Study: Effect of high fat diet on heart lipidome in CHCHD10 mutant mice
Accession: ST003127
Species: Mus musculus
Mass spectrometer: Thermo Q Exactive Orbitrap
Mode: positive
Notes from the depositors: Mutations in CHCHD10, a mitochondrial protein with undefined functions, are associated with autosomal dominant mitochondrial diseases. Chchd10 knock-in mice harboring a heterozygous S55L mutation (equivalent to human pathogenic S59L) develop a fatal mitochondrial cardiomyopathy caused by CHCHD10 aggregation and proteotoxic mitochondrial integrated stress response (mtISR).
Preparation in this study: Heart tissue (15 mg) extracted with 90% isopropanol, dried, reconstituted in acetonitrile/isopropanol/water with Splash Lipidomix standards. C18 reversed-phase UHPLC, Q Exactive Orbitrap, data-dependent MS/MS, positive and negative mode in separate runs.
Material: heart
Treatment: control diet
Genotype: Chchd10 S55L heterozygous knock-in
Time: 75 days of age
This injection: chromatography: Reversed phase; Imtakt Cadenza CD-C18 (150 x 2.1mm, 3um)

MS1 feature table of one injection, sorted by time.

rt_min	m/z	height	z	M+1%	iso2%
18.09	627.533	1.9e6	-	-	-
18.09	531.407	1.7e6	-	-	-
18.09	782.603	1.2e6	-	-	-
18.09	391.284	1.1e6	-	-	-
18.11	863.634	3.3e6	1	32	-
18.11	806.605	3.0e6	1	73	-
18.11	802.559	1.1e6	-	-	-
18.11	719.605	1.0e6	-	-	-
18.11	807.569	1.0e6	-	-	-
18.11	502.292	7.9e5	-	-	-
18.11	705.586	5.5e5	-	-	-
18.13	848.613	4.2e6	1	52	-
18.13	730.539	2.7e6	-	-	-
18.13	844.618	1.5e6	-	-	-
18.15	772.526	6.7e6	1	48	-
18.15	508.581	4.7e6	1	39	-
18.15	780.554	4.3e6	1	51	-
18.15	583.508	3.8e6	1	46	-
18.15	763.548	2.3e6	1	26	-
18.15	825.647	1.9e6	-	-	-
18.15	484.282	1.4e6	-	-	-
18.15	364.261	9.8e5	-	-	-
18.17	674.512	2.8e6	1	49	-
18.17	361.273	4.9e5	-	-	-
18.19	862.556	1.5e6	-	-	-
18.21	762.539	3.6e6	-	-	-
18.21	609.523	2.4e6	-	-	-
18.23	864.572	4.2e6	-	-	-
18.25	819.571	1.3e6	-	-	-
18.25	745.554	7.7e5	-	-	-
18.26	495.526	1.5e6	-	-	-
18.26	271.311	6.4e5	-	-	-
18.30	530.541	2.7e6	-	-	-
18.32	512.530	4.7e6	-	-	-
18.32	509.503	9.1e5	-	-	-
18.36	848.555	3.5e6	-	-	-
18.36	932.620	2.2e6	-	-	-
18.36	846.635	9.2e5	-	-	-
18.38	822.628	3.0e6	-	-	-
18.40	858.596	1.5e6	-	-	-
18.40	906.605	1.2e6	-	-	-
18.42	900.594	4.6e6	1	87	-
18.42	849.618	4.2e6	-	-	-
18.42	780.553	1.8e6	-	-	-
18.44	862.631	6.5e6	1	62	-
18.44	1087.737	3.1e6	1	62	-
18.46	706.574	3.0e6	-	-	-
18.47	872.599	3.2e6	1	76	-
18.47	383.330	1.8e6	-	-	-
18.49	756.553	3.3e6	-	-	-
18.49	369.351	2.5e6	-	-	-
18.51	893.672	4.9e6	-	-	-
18.51	830.507	2.4e6	-	-	-
18.53	908.620	3.2e6	-	-	-
18.53	816.574	1.3e6	-	-	-
18.59	631.566	4.8e6	1	49	-
18.67	787.743	3.4e6	-	-	-
18.67	876.591	3.2e6	-	-	-
18.67	606.553	3.2e6	-	-	-
18.67	768.587	2.4e6	-	-	-
18.68	787.722	4.5e6	-	-	-
18.68	1190.884	2.4e6	-	-	-
18.70	791.616	5.2e6	-	-	-
18.72	816.574	2.5e6	-	-	-
18.74	802.571	3.6e6	1	38	-
18.76	798.597	6.6e6	1	48	-
18.76	728.556	5.7e6	1	53	-
18.76	824.554	5.5e6	-	-	-
18.76	609.524	2.4e6	-	-	-
18.78	702.545	4.8e6	1	45	-
18.78	772.524	4.1e6	-	-	-
18.78	832.582	1.4e6	-	-	-
18.78	632.566	1.3e6	-	-	-
18.80	809.648	4.0e6	-	-	-
18.80	785.588	2.5e6	-	-	-
18.80	682.538	2.4e6	-	-	-
18.82	756.550	3.2e6	-	-	-
18.82	757.555	3.1e6	-	-	-
18.82	740.522	3.1e6	1	48	-
18.82	513.536	2.1e6	-	-	-
18.82	783.572	1.5e6	-	-	-
18.84	749.531	1.3e6	-	-	-
18.86	736.575	4.0e6	-	-	-
18.86	732.607	2.8e6	-	-	-
18.88	769.498	4.5e6	-	-	-
18.88	806.509	3.0e6	-	-	-
18.90	769.462	2.8e6	-	-	-
18.90	855.657	2.2e6	-	-	-
18.90	784.664	2.2e6	-	-	-
18.91	869.671	6.5e6	1	56	-
18.91	841.638	2.4e6	-	-	-
18.93	738.543	6.5e6	1	42	-
18.93	804.589	2.3e6	-	-	-
18.93	653.550	1.9e6	-	-	-
18.93	556.493	7.9e5	-	-	-
18.95	935.638	1.4e6	-	-	-
18.97	791.612	4.8e6	-	-	-
18.97	764.559	3.3e6	-	-	-
18.97	773.588	3.2e6	-	-	-
18.97	627.511	2.4e6	-	-	-
18.97	657.581	2.3e6	1	39	-
18.97	926.609	2.2e6	-	-	-
18.97	669.333	1.5e6	-	-	-
18.99	721.584	1.8e6	-	-	-
19.01	858.596	2.8e6	1	70	-
19.03	850.571	2.5e6	1	66	-
19.03	728.601	1.7e6	-	-	-
19.03	765.563	1.2e6	-	-	-
19.03	823.602	8.9e5	-	-	-
19.07	792.626	4.2e6	-	-	-
19.09	793.632	3.4e6	-	-	-
19.09	832.658	1.3e6	-	-	-
19.11	849.616	1.1e6	-	-	-
19.12	772.581	6.6e6	-	-	-
19.12	797.656	4.6e6	1	46	-
19.12	560.502	1.0e6	-	-	-
19.14	845.674	5.3e6	1	55	25
19.14	783.512	1.6e6	-	-	-
19.14	829.677	1.5e6	-	-	-
19.14	764.618	1.1e6	-	-	-
19.16	802.574	5.4e6	1	67	-
19.16	831.655	2.2e6	-	-	-
19.16	790.561	1.5e6	-	-	-
19.16	605.520	7.0e5	-	-	-
19.16	754.617	5.6e5	-	-	-
19.18	1162.737	1.1e6	-	-	-
19.20	635.539	2.7e6	1	48	-
19.20	782.512	2.6e6	-	-	-
19.20	714.545	2.2e6	1	62	-
19.20	728.557	1.1e6	-	-	-
19.20	502.498	1.1e6	-	-	-
19.20	767.576	1.0e6	-	-	-
19.20	526.292	9.2e5	-	-	-
19.20	639.639	5.3e5	-	-	-
19.20	392.291	3.5e5	-	-	-
19.22	658.539	5.0e6	1	58	21
19.22	547.472	1.4e6	-	-	-
19.22	522.597	1.4e6	-	-	-
19.22	877.677	1.1e6	-	-	-
19.22	385.273	1.0e6	-	-	-
19.24	888.646	3.5e6	1	90	-
19.24	611.540	1.4e6	-	-	-
19.26	798.539	6.8e6	1	51	-
19.26	774.543	3.0e6	1	52	-
19.26	768.583	2.3e6	1	37	-
19.26	842.588	1.2e6	-	-	-
19.28	756.550	1.2e6	1	74	-
19.28	1004.795	9.1e5	-	-	-
19.28	784.619	8.7e5	-	-	-
19.28	818.601	8.1e5	-	-	-
19.30	684.555	1.4e6	-	-	-
19.30	868.603	1.1e6	-	-	-
19.30	832.583	8.5e5	-	-	-
19.30	748.526	7.2e5	-	-	-
19.32	860.613	5.2e6	1	50	-
19.32	532.411	1.0e6	-	-	-
19.32	311.258	7.4e5	-	-	-
19.32	793.592	4.4e5	-	-	-
19.32	613.481	4.2e5	-	-	-
19.34	876.587	1.7e6	-	-	-
19.34	591.498	1.3e6	-	-	-
19.34	586.521	1.2e6	-	-	-
19.34	848.650	1.2e6	-	-	-
19.34	743.538	3.2e5	-	-	-
19.35	1178.762	1.6e6	1	67	-
19.35	573.488	1.5e6	1	60	-
19.37	812.694	3.5e6	1	55	-
19.37	812.678	2.4e6	-	-	-
19.37	690.577	2.0e6	-	-	-
19.37	1161.732	1.5e6	-	-	-
19.39	766.611	6.2e6	1	54	-
19.39	812.535	3.3e6	1	56	-
19.39	832.521	3.1e6	1	50	-
19.39	895.690	2.8e6	1	80	-
19.39	808.621	1.2e6	-	-	-
19.39	805.596	8.0e5	-	-	-
19.41	795.495	2.9e6	-	-	-
19.41	881.674	1.5e6	1	76	-
19.41	391.284	1.2e6	-	-	-
19.43	764.560	4.6e6	1	46	-
19.43	795.510	1.8e6	-	-	-
19.43	890.660	1.1e6	-	-	-
19.43	632.523	6.5e5	-	-	-
19.45	524.577	2.3e6	1	42	-
19.45	742.611	1.4e6	-	-	-
19.45	613.555	1.1e6	-	-	-
19.45	637.554	1.1e6	-	-	-
19.45	910.635	9.4e5	-	-	-
19.45	720.555	4.3e5	-	-	-
19.45	733.619	3.7e5	-	-	-
19.45	551.631	2.9e5	-	-	-
19.47	629.549	5.2e6	1	52	13
19.47	876.645	3.4e6	1	71	-
19.47	874.618	1.3e6	-	-	-
19.47	871.686	9.2e5	-	-	-
19.47	706.539	6.3e5	-	-	-
19.47	388.342	6.0e5	-	-	-
19.49	338.341	5.5e5	-	-	-
19.51	531.408	2.5e6	-	-	-
19.51	716.595	2.2e6	1	48	-
